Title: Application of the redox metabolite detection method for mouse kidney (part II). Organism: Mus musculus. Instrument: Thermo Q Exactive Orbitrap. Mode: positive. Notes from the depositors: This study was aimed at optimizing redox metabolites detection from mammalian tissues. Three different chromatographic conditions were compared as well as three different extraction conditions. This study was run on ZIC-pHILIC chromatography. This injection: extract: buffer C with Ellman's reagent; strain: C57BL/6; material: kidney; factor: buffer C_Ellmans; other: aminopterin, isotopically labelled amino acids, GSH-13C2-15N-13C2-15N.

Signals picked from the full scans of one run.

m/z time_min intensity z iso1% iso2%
488.395 7.21 2.5e5 - - -
310.176 7.21 2.2e5 - - -
449.032 7.21 2.2e5 - - -
187.037 7.21 1.8e5 - - -
220.118 7.21 1.6e5 - - -
116.063 7.21 1.2e5 - - -
266.113 7.21 1.2e5 - - -
322.077 7.21 1.1e5 - - -
309.129 7.21 1.0e5 - - -
368.192 7.21 8.7e4 - - -
421.322 7.21 8.6e4 - - -
248.076 7.21 8.4e4 - - -
187.071 7.21 7.8e4 - - -
129.066 7.21 7.2e4 - - -
391.128 7.21 6.8e4 - - -
233.175 7.21 6.2e4 - - -
155.118 7.21 6.0e4 - - -
118.069 7.21 5.6e4 - - -
617.180 7.23 8.3e5 - - -
439.102 7.23 8.2e5 1 18 -
348.070 7.23 7.3e5 - - -
227.114 7.23 6.8e5 1 10 -
263.076 7.23 4.8e5 - - -
166.072 7.23 4.4e5 - - -
194.085 7.23 4.0e5 - - -
266.076 7.23 3.9e5 - - -
221.111 7.23 3.8e5 - - -
182.190 7.23 2.9e5 - - -
260.197 7.23 2.4e5 - - -
830.129 7.23 1.9e5 - - -
87.351 7.23 1.4e5 - - -
308.134 7.23 1.3e5 - - -
87.350 7.23 1.1e5 - - -
175.126 7.23 1.0e5 - - -
270.145 7.23 9.4e4 - - -
452.176 7.23 9.3e4 - - -
260.124 7.23 9.3e4 - - -
245.066 7.23 8.8e4 - - -
299.160 7.23 8.5e4 - - -
232.092 7.23 8.5e4 - - -
431.251 7.23 8.1e4 - - -
325.124 7.23 7.5e4 - - -
789.172 7.23 7.1e4 - - -
131.162 7.23 7.0e4 - - -
303.155 7.23 6.9e4 - - -
203.184 7.23 6.6e4 - - -
808.147 7.26 7.2e5 1 31 -
262.103 7.26 1.3e5 - - -
280.121 7.26 7.2e4 - - -
258.128 7.26 6.5e4 - - -
783.573 7.26 6.5e4 - - -
116.065 7.28 2.6e5 - - -
788.170 7.31 4.0e5 - - -
230.027 7.31 3.6e5 - - -
384.152 7.31 1.4e5 - - -
379.153 7.31 9.9e4 - - -
234.043 7.31 8.9e4 - - -
378.140 7.31 6.8e4 - - -
262.085 7.31 6.3e4 - - -
457.112 7.33 6.3e5 - - -
314.161 7.33 1.2e5 - - -
221.113 7.33 1.1e5 - - -
117.077 7.33 9.8e4 - - -
116.084 7.33 9.0e4 - - -
240.109 7.36 6.7e5 - - -
416.146 7.36 6.1e5 1 18 -
116.066 7.36 5.1e5 - - -
257.124 7.36 5.0e5 - - -
190.035 7.36 3.8e5 - - -
253.103 7.36 3.1e5 - - -
337.160 7.36 2.2e5 - - -
258.110 7.36 1.8e5 - - -
907.117 7.36 1.5e5 1 56 -
308.091 7.36 8.3e4 - - -
357.177 7.36 8.2e4 - - -
177.091 7.36 7.6e4 - - -
273.144 7.36 7.2e4 - - -
867.191 7.36 7.0e4 - - -
198.043 7.36 6.8e4 - - -
234.185 7.36 6.8e4 - - -
225.072 7.38 6.4e5 - - -
208.045 7.38 3.9e5 - - -
90.091 7.38 3.7e5 - - -
242.124 7.38 2.9e5 - - -
354.202 7.38 1.2e5 - - -
176.128 7.38 1.1e5 - - -
241.117 7.38 9.5e4 - - -
146.118 7.38 8.1e4 - - -
82.014 7.38 7.5e4 - - -
307.114 7.38 7.2e4 - - -
479.094 7.38 7.0e4 - - -
177.149 7.38 6.2e4 - - -
304.150 7.41 4.1e5 - - -
327.158 7.41 2.3e5 - - -
116.037 7.41 1.6e5 - - -
144.029 7.41 7.2e4 - - -
155.043 7.43 2.8e5 - - -
206.045 7.43 2.5e5 - - -
75.076 7.43 2.0e5 - - -
225.087 7.43 1.8e5 - - -
182.072 7.43 1.5e5 - - -
432.120 7.43 1.2e5 - - -
276.126 7.43 1.1e5 - - -
341.182 7.43 1.0e5 - - -
390.224 7.43 8.5e4 - - -
731.241 7.46 4.0e5 1 48 -
149.023 7.46 3.6e5 - - -
121.081 7.46 3.4e5 - - -
291.105 7.46 3.3e5 - - -
164.055 7.46 2.6e5 - - -
175.058 7.46 2.0e5 - - -
206.102 7.46 1.8e5 - - -
219.098 7.46 1.8e5 - - -
326.132 7.46 1.7e5 - - -
115.123 7.46 1.7e5 - - -
178.119 7.46 1.6e5 - - -
588.111 7.46 1.4e5 - - -
600.046 7.46 1.3e5 - - -
203.139 7.46 1.1e5 - - -
458.104 7.46 1.0e5 - - -
194.048 7.46 1.0e5 - - -
180.159 7.46 8.8e4 - - -
310.114 7.46 8.1e4 - - -
219.019 7.46 7.8e4 - - -
137.060 7.46 7.7e4 - - -
489.398 7.46 7.6e4 - - -
241.129 7.46 7.5e4 - - -
578.065 7.48 5.4e5 1 23 -
400.146 7.48 4.7e5 1 18 -
137.079 7.48 2.1e5 - - -
182.073 7.48 1.5e5 - - -
208.075 7.48 1.5e5 - - -
159.065 7.48 1.5e5 - - -
152.071 7.48 1.1e5 - - -
184.085 7.48 9.7e4 - - -
286.140 7.48 9.4e4 - - -
748.231 7.48 9.1e4 - - -
286.150 7.48 8.6e4 - - -
318.166 7.48 7.6e4 - - -
671.145 7.48 7.6e4 - - -
813.684 7.48 7.6e4 - - -
89.060 7.48 7.3e4 - - -
226.045 7.48 7.2e4 - - -
164.092 7.48 7.0e4 - - -
170.117 7.48 7.0e4 - - -
145.170 7.48 6.3e4 - - -
127.112 7.48 6.2e4 - - -
305.171 7.48 6.1e4 - - -
147.044 7.50 4.1e5 - - -
323.039 7.50 3.2e5 - - -
90.055 7.50 3.1e5 - - -
797.251 7.50 1.7e5 - - -
273.217 7.50 1.6e5 - - -
328.198 7.50 1.2e5 - - -
141.091 7.50 9.7e4 - - -
221.154 7.50 5.9e4 - - -
211.169 7.50 5.7e4 - - -
116.076 7.53 4.5e5 - - -
119.049 7.53 3.2e5 - - -
145.100 7.53 2.1e5 - - -
183.079 7.53 1.7e5 - - -
293.135 7.53 1.6e5 - - -
211.105 7.53 1.3e5 - - -
277.175 7.53 1.3e5 - - -
121.065 7.53 1.0e5 - - -
370.153 7.53 9.9e4 - - -
345.177 7.53 9.9e4 - - -
145.985 7.53 7.8e4 - - -
279.031 7.53 7.7e4 - - -
123.044 7.55 6.4e5 - - -
153.041 7.55 6.1e5 - - -
307.065 7.55 5.1e5 1 12 -
241.154 7.55 4.5e5 - - -
330.141 7.55 3.9e5 - - -
174.085 7.55 2.9e5 - - -
214.091 7.55 2.5e5 - - -
466.157 7.55 2.5e5 - - -
236.076 7.55 1.7e5 - - -
251.988 7.55 1.5e5 - - -
273.108 7.55 1.3e5 - - -
127.075 7.55 7.5e4 - - -
557.102 7.58 2.7e5 - - -
302.160 7.58 2.6e5 1 22 -
491.091 7.58 2.3e5 - - -
210.089 7.58 1.7e5 - - -
252.997 7.58 8.4e4 - - -
572.488 7.58 7.3e4 - - -
98.984 7.58 6.2e4 - - -
334.186 7.60 4.0e5 - - -
191.105 7.60 1.3e5 - - -
186.149 7.60 1.2e5 - - -
385.117 7.60 1.1e5 - - -
275.196 7.60 9.6e4 - - -
798.254 7.60 8.1e4 - - -
314.171 7.60 6.5e4 - - -
121.966 7.60 5.9e4 - - -
218.113 7.63 5.8e5 - - -
214.118 7.63 4.1e5 - - -
291.118 7.63 4.0e5 - - -
156.029 7.63 3.9e5 - - -
